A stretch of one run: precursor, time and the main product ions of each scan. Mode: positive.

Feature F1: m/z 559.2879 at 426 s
Mass	Abund (%)
107.053	3
133.086	9
177.110	3
269.246	3
283.121	2
283.174	5
285.289	2
439.334	5
479.395	16
480.388	4
557.332	2
557.381	3
557.411	2
559.290	100

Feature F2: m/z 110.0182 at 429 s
Mass	Abund (%)
99.011	100
99.947	89

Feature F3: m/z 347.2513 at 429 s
Mass	Abund (%)
123.115	10
136.122	12
155.108	14
187.008	14
217.015	16
225.147	13
233.184	10
271.248	12
286.231	6
330.290	9
338.350	7
340.853	12
345.244	7
347.256	100

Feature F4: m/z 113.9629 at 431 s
Mass	Abund (%)
108.961	13
113.964	100

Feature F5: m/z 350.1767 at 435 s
Mass	Abund (%)
173.096	6
213.040	6
215.038	8
233.040	6
239.239	8
250.184	6
307.136	13
308.138	7
313.267	24
314.277	9
327.161	100
328.166	24
331.285	7
348.259	10

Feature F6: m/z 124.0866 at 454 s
Mass	Abund (%)
106.030	4
124.087	100

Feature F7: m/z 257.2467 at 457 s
Mass	Abund (%)
85.100	28
131.109	10
149.135	17
167.140	14
173.149	11
194.088	9
214.999	8
221.214	8
238.217	12
257.244	100

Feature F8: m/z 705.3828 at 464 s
Mass	Abund (%)
195.061	1
239.084	1
265.099	1
309.126	1
585.428	11
586.439	4
587.434	1
602.428	1
625.435	1
625.484	1
626.474	1
702.501	1
703.476	2
705.379	100

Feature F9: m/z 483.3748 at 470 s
Mass	Abund (%)
85.025	5
95.085	3
101.062	3
125.095	4
141.093	3
171.101	3
189.110	5
260.165	2
398.305	3
423.348	3
427.355	3
467.375	4
481.361	22
483.376	100

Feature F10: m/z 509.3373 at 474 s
Mass	Abund (%)
119.086	7
149.136	5
165.163	7
166.108	5
177.114	6
210.115	5
227.098	5
232.128	10
451.350	9
491.372	6
498.350	10
507.251	6
507.354	13
509.334	100

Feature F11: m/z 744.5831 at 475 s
Mass	Abund (%)
139.109	20
167.077	23
179.065	27
184.211	17
234.177	20
250.113	21
333.135	17
369.214	17
401.240	21
415.270	29
474.318	18
726.491	17
730.479	16
744.574	100

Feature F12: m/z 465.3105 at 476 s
Mass	Abund (%)
83.088	26
113.130	24
123.121	24
162.099	26
167.070	44
177.088	100
179.109	25
183.210	25
187.153	34
203.105	32
300.055	24
445.366	93
446.363	57
463.347	59

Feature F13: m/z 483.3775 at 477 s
Mass	Abund (%)
93.062	23
99.045	19
109.064	19
123.040	19
197.128	22
210.116	24
211.106	25
317.065	19
440.311	23
463.366	26
463.442	20
480.330	18
481.358	100
483.372	51

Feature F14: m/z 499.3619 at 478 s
Mass	Abund (%)
121.063	13
125.059	11
163.099	10
180.109	11
181.083	10
217.145	17
304.178	16
315.304	11
381.260	15
455.352	22
482.372	11
497.271	10
497.359	78
499.366	100

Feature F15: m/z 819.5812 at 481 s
Mass	Abund (%)
127.142	12
184.074	12
233.048	13
255.084	13
277.208	14
293.174	12
296.946	12
417.237	12
436.325	12
447.214	15
816.566	12
817.471	16
817.570	43
819.570	100

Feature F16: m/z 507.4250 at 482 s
Mass	Abund (%)
90.060	27
97.060	24
121.100	33
123.038	24
133.100	24
137.092	32
207.097	29
283.170	40
291.212	26
303.127	24
313.307	25
357.335	27
505.349	70
507.419	100

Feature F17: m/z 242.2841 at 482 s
Mass	Abund (%)
211.384	2
242.281	100

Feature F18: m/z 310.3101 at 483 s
Mass	Abund (%)
111.115	31
175.141	27
223.127	19
239.085	36
246.197	30
251.123	23
253.145	31
291.156	31
291.268	54
292.270	54
310.314	100

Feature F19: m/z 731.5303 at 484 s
Mass	Abund (%)
166.093	6
175.137	6
177.089	6
204.084	6
209.124	7
217.115	7
260.172	6
301.157	8
658.505	8
727.511	9
728.534	8
729.464	14
729.526	8
731.529	100

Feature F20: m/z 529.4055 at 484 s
Mass	Abund (%)
107.086	28
115.962	27
135.075	23
177.113	22
183.063	21
187.146	39
203.180	24
213.062	21
253.146	37
268.206	21
526.372	22
527.351	100
527.407	32
529.401	73

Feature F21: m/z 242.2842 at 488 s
Mass	Abund (%)
111.115	15
242.284	100

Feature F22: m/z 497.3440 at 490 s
Mass	Abund (%)
111.080	68
112.079	98
160.978	62
191.175	73
231.112	76
256.228	66
259.251	65
367.314	74
411.252	69
461.362	70
479.377	63
494.353	64
495.240	75
495.352	100

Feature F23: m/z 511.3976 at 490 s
Mass	Abund (%)
99.044	4
101.060	4
157.103	4
165.092	4
203.178	4
227.031	4
491.417	5
495.474	5
509.235	4
509.265	6
509.329	5
509.384	6
509.431	5
511.396	100

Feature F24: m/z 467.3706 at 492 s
Mass	Abund (%)
87.042	8
100.110	8
137.134	9
151.147	10
191.184	16
222.078	7
225.036	8
245.157	8
339.141	7
367.273	6
409.214	10
409.338	17
465.319	7
467.369	100

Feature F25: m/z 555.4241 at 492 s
Mass	Abund (%)
85.102	3
101.063	3
110.104	3
112.080	3
125.103	3
175.110	3
176.137	3
195.105	4
203.112	3
267.162	3
349.262	3
395.322	3
496.402	3
555.422	100

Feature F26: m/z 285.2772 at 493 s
Mass	Abund (%)
117.085	65
121.102	100
125.094	63
163.144	61
167.107	61
173.004	77
177.143	52
201.177	70
215.201	62
240.231	56
263.988	63
265.244	52
268.100	82
283.275	71

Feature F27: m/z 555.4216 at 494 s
Mass	Abund (%)
133.102	22
167.072	23
192.126	21
277.194	21
279.193	24
296.323	17
318.162	17
478.370	21
483.928	16
493.257	18
552.390	17
552.414	23
553.375	33
555.419	100

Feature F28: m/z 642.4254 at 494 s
Mass	Abund (%)
89.058	1
133.082	2
177.112	3
221.137	1
333.188	2
377.211	1
421.231	2
631.434	3
631.926	2
639.440	1
639.518	2
639.946	13
640.445	8
642.423	100

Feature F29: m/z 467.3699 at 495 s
Mass	Abund (%)
99.041	3
159.076	4
193.125	4
203.122	4
223.157	5
239.143	4
267.118	4
325.063	5
334.983	4
336.179	4
367.279	3
465.285	10
465.370	5
467.372	100

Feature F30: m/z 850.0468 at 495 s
Mass	Abund (%)
256.156	6
359.936	7
367.166	6
411.940	7
451.967	7
533.377	6
564.988	6
575.486	6
675.975	20
807.997	100
809.002	26
847.563	10
847.598	7
850.046	48

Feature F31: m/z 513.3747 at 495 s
Mass	Abund (%)
81.069	18
99.078	22
109.062	18
185.083	16
233.135	15
241.143	16
283.177	20
313.249	18
339.199	21
367.329	17
478.409	15
511.229	18
511.387	56
513.374	100

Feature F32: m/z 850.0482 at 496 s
Mass	Abund (%)
215.127	8
248.912	9
252.968	9
279.150	9
299.922	8
317.934	9
426.156	7
675.971	10
676.007	14
808.009	100
809.014	21
820.031	8
847.571	14
850.053	52

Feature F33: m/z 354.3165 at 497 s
Mass	Abund (%)
117.068	19
233.103	22
287.108	24
293.306	26
294.175	30
312.323	23
313.289	39
324.250	27
331.303	100
332.299	26
338.355	23
349.315	38
352.248	21
354.314	90

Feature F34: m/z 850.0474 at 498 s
Mass	Abund (%)
212.920	5
236.958	5
247.930	6
317.135	6
319.932	7
370.982	6
449.337	6
563.973	6
575.505	6
675.978	13
808.003	100
809.004	13
847.545	7
850.051	43

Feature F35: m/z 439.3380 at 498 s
Mass	Abund (%)
123.084	11
133.103	20
165.131	10
183.102	16
193.162	11
257.243	10
297.256	15
342.285	12
397.394	12
423.383	13
437.236	26
437.307	15
437.333	20
439.342	100

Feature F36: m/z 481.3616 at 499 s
Mass	Abund (%)
137.062	11
150.061	12
175.142	15
183.100	12
226.215	11
235.136	15
273.177	12
275.268	12
325.258	13
371.211	11
439.354	13
478.354	13
479.352	29
481.362	100

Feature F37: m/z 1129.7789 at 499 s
Mass	Abund (%)
113.063	10
133.102	7
275.206	6
311.190	9
381.328	6
402.247	6
443.222	6
549.449	6
615.346	7
660.453	6
665.405	6
959.539	7
1127.704	9
1129.775	100

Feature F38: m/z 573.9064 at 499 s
Mass	Abund (%)
87.046	100
111.119	47
113.130	55
133.082	76
177.105	48
213.160	52
235.125	51
313.277	52
317.173	49
525.298	48
535.429	47
571.412	69
572.305	47
572.405	74

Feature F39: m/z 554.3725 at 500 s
Mass	Abund (%)
85.102	6
133.086	7
166.088	5
177.115	9
265.147	3
276.155	4
333.182	3
341.343	4
543.384	5
543.885	6
551.390	4
551.898	4
552.396	10
554.374	100

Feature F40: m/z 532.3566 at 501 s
Mass	Abund (%)
81.071	4
85.099	6
133.085	6
144.084	4
189.096	4
298.167	4
305.250	4
358.276	4
521.882	6
526.314	4
529.396	5
529.875	7
530.387	8
532.361	100

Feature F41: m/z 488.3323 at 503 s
Mass	Abund (%)
85.102	11
107.082	7
109.060	7
133.085	10
177.114	9
189.089	8
195.147	8
221.145	7
235.129	12
351.204	9
427.307	7
481.270	9
486.386	8
488.337	100

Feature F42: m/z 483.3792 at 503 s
Mass	Abund (%)
86.097	10
89.060	12
107.083	9
163.075	10
177.114	10
211.126	14
261.857	10
266.179	14
317.323	9
321.323	13
327.132	10
455.334	11
481.353	16
483.374	100

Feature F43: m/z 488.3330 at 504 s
Mass	Abund (%)
89.059	21
156.187	13
177.108	17
177.125	13
233.115	100
234.120	13
235.127	23
351.191	16
454.334	13
481.266	23
485.479	14
486.109	17
486.423	13
488.336	94

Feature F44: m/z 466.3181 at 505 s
Mass	Abund (%)
97.099	16
149.055	16
160.128	20
183.104	19
191.104	23
197.133	19
209.111	18
213.126	15
221.116	15
221.140	16
312.090	19
429.275	18
464.332	27
466.312	100

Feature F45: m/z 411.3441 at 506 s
Mass	Abund (%)
133.098	9
151.145	11
159.124	9
172.129	12
181.099	8
200.144	9
227.221	9
244.228	9
245.229	9
258.072	9
301.150	14
323.269	11
349.346	9
411.344	100

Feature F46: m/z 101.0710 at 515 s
Mass	Abund (%)
82.937	11
101.072	100

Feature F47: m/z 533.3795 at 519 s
Mass	Abund (%)
104.999	3
207.104	3
240.277	4
250.254	2
254.248	6
272.256	3
280.269	4
298.269	4
308.308	3
517.461	3
530.382	3
531.370	3
531.420	6
533.382	100

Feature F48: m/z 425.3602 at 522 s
Mass	Abund (%)
95.087	12
107.086	14
129.089	12
137.060	16
146.087	13
149.093	15
163.145	12
189.092	13
215.167	14
226.222	33
295.235	21
353.154	12
423.233	19
425.354	100

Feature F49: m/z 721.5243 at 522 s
Mass	Abund (%)
87.041	14
94.072	9
117.089	14
165.130	9
229.105	11
233.178	12
240.164	11
281.135	11
291.207	10
327.186	9
403.317	10
429.333	10
719.501	58
721.518	100

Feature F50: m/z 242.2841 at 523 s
Mass	Abund (%)
165.164	4
242.281	100

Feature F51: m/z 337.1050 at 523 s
Mass	Abund (%)
98.027	8
107.082	13
127.113	12
153.057	16
249.248	10
277.136	11
281.144	10
321.307	8
335.157	11
335.178	13
335.222	20
335.255	16
335.318	10
337.102	100

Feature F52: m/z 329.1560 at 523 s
Mass	Abund (%)
111.081	80
147.090	48
174.120	31
197.069	33
198.118	46
210.082	28
225.071	51
255.111	51
268.115	35
283.154	30
284.145	56
307.198	35
327.257	42
327.348	100

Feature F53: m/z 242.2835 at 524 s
Mass	Abund (%)
199.146	7
242.283	100

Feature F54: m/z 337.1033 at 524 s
Mass	Abund (%)
93.071	5
128.112	8
193.125	6
195.124	5
213.067	7
219.069	7
221.223	4
226.207	4
254.251	4
321.250	6
321.313	5
335.187	11
335.224	5
337.106	100

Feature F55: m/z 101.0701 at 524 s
Mass	Abund (%)
100.057	24
100.074	17
101.037	12
101.071	100
101.118	17

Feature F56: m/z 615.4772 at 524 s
Mass	Abund (%)
87.048	4
195.098	5
255.137	4
271.226	4
331.254	4
333.165	5
351.174	4
355.239	4
358.205	5
361.202	6
395.369	4
459.358	4
613.464	15
615.480	100

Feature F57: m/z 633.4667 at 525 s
Mass	Abund (%)
87.049	7
127.111	8
159.140	7
175.139	16
178.127	10
193.078	8
193.211	7
227.123	7
256.230	7
273.181	8
349.261	7
357.237	7
631.458	26
633.471	100

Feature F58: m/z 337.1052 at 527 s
Mass	Abund (%)
109.069	5
167.076	4
176.148	3
179.142	4
213.184	3
223.084	3
241.220	3
279.193	4
319.264	3
321.244	4
335.073	3
335.184	6
335.224	9
337.107	100

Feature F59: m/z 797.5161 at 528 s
Mass	Abund (%)
147.102	5
181.159	3
223.087	4
279.156	4
299.190	5
321.096	4
350.200	4
485.299	4
515.270	5
519.303	7
520.291	9
794.551	3
795.546	9
797.517	100

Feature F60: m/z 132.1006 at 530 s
Mass	Abund (%)
86.095	34
115.956	10
121.965	40
132.098	100

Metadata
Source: Homo sapiens
Instrument: maXis
Preparation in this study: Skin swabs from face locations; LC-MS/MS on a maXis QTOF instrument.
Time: end of washout, week 4
Treatment: no cleanser (washout, water only)
Material: facial skin swab
Project: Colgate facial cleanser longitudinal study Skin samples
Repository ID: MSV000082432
